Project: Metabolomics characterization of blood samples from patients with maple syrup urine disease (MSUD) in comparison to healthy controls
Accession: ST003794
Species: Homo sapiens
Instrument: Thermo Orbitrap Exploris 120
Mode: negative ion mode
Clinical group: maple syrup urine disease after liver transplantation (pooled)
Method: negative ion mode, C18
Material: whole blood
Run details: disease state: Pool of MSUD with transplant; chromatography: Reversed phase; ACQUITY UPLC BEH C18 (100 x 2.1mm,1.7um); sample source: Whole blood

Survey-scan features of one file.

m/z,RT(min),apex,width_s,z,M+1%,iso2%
277.1558,1.75,6.1e4,2,-,-,-
492.1778,1.75,5.8e4,2,-,-,-
214.0187,1.75,5.7e4,12,-,-,-
159.9425,1.75,5.6e4,2,-,-,-
164.0717,1.76,3.4e5,2,-,-,-
516.2022,1.76,3.3e5,3,1,19,-
201.1132,1.76,1.6e5,4,-,-,-
245.0820,1.76,7.5e4,2,-,-,-
448.1750,1.76,5.0e4,2,-,-,-
101.9337,1.76,7.1e5,1,-,-,-
282.0190,1.76,3.6e5,2,1,12,-
146.0248,1.76,2.6e5,2,-,-,-
426.1620,1.76,1.5e5,3,2,35,-
658.3022,1.76,1.1e5,3,1,29,-
188.0750,1.76,9.7e4,2,-,-,-
239.0925,1.77,4.7e5,2,1,14,-
555.1540,1.77,2.6e5,3,1,29,-
385.2232,1.77,1.9e5,6,1,30,-
159.1027,1.77,1.8e5,3,-,-,-
315.1813,1.77,1.4e5,2,-,-,-
241.1082,1.77,1.0e5,3,-,-,-
232.9948,1.77,1.0e5,2,-,-,-
319.6635,1.77,8.5e4,2,-,-,-
509.1484,1.77,7.8e4,5,-,-,-
483.2238,1.77,7.0e4,3,-,-,-
118.9269,1.77,6.6e4,11,-,-,-
486.1986,1.77,6.2e4,2,-,-,-
399.2025,1.77,5.9e4,5,-,-,-
253.0717,1.77,5.6e4,1,-,-,-
199.0071,1.77,5.5e4,1,-,-,-
640.3337,1.77,5.3e4,1,-,-,-
405.1920,1.77,5.1e4,8,-,-,-
855.3831,1.77,5.1e4,2,-,-,-
560.2282,1.77,5.0e4,2,-,-,-
243.1602,1.77,4.7e5,2,1,12,-
488.2069,1.77,1.1e5,3,-,-,-
262.6204,1.77,1.1e5,2,-,-,-
341.1969,1.77,8.9e4,6,-,-,-
485.1487,1.77,7.5e4,6,-,-,-
221.0819,1.78,5.8e5,2,1,12,-
245.0965,1.78,2.6e5,2,-,-,-
616.2911,1.78,1.8e5,2,1,31,-
427.1700,1.78,7.2e4,4,2,54,-
158.9409,1.78,4.5e5,15,-,-,-
127.1128,1.78,1.9e5,2,-,-,-
532.2336,1.78,1.8e5,2,1,28,-
448.2121,1.78,1.4e5,2,-,-,-
143.9251,1.78,1.1e5,22,-,-,-
297.1708,1.78,9.9e4,2,-,-,-
206.9406,1.78,8.2e4,2,-,-,-
217.0176,1.78,7.9e4,3,-,-,-
245.0489,1.78,6.3e4,1,-,-,-
213.0224,1.78,5.5e4,4,-,-,-
604.2532,1.78,5.3e4,7,-,-,-
224.0928,1.78,2.1e5,2,-,-,-
245.1394,1.78,1.0e5,4,-,-,-
553.1385,1.78,8.6e4,5,-,-,-
207.1026,1.78,8.2e4,8,-,-,-
263.1289,1.78,6.8e4,2,-,-,-
135.0451,1.78,6.2e4,4,-,-,-
311.1403,1.78,5.9e4,2,-,-,-
254.6229,1.79,3.0e5,2,2,41,-
337.1422,1.79,7.0e4,2,-,-,-
562.2429,1.79,6.4e4,9,-,-,-
497.2393,1.79,5.4e4,2,-,-,-
204.9459,1.79,1.6e5,18,-,-,-
279.6142,1.79,1.6e5,2,-,-,-
383.1535,1.79,1.5e5,2,-,-,-
99.0451,1.79,9.3e4,7,-,-,-
582.2689,1.79,8.8e4,4,-,-,-
431.0584,1.79,7.4e4,1,-,-,-
618.3071,1.79,7.2e4,3,-,-,-
177.0339,1.79,6.2e4,2,-,-,-
331.1338,1.80,2.1e5,2,-,-,-
197.1183,1.80,1.7e5,3,-,-,-
203.1077,1.80,7.8e4,2,-,-,-
233.8672,1.80,6.8e4,21,-,-,-
215.1289,1.80,1.5e5,4,-,-,-
301.2021,1.80,1.5e5,2,-,-,-
257.1395,1.80,9.3e4,9,-,-,-
394.2315,1.80,6.2e4,7,-,-,-
274.1120,1.80,6.0e4,5,-,-,-
342.1014,1.80,5.2e4,2,-,-,-
80.9168,1.81,6.9e5,4,-,-,-
213.1132,1.81,2.7e5,2,-,-,-
145.0489,1.81,1.7e5,1,-,-,-
502.2230,1.81,1.7e5,2,-,-,-
202.9478,1.81,9.0e4,8,-,-,-
401.2181,1.81,8.5e4,4,-,-,-
357.1555,1.81,7.9e4,3,-,-,-
315.1450,1.81,5.3e4,7,-,-,-
624.3391,1.81,5.1e5,2,1,38,8
336.6572,1.81,1.7e5,2,-,-,-
297.1344,1.81,1.4e5,3,-,-,-
182.9886,1.81,1.0e5,6,-,-,-
566.2743,1.81,9.9e4,7,-,-,-
384.2109,1.81,7.3e4,6,-,-,-
317.1606,1.81,6.0e4,7,-,-,-
472.2122,1.81,5.2e4,1,-,-,-
265.1116,1.81,5.1e4,1,-,-,-
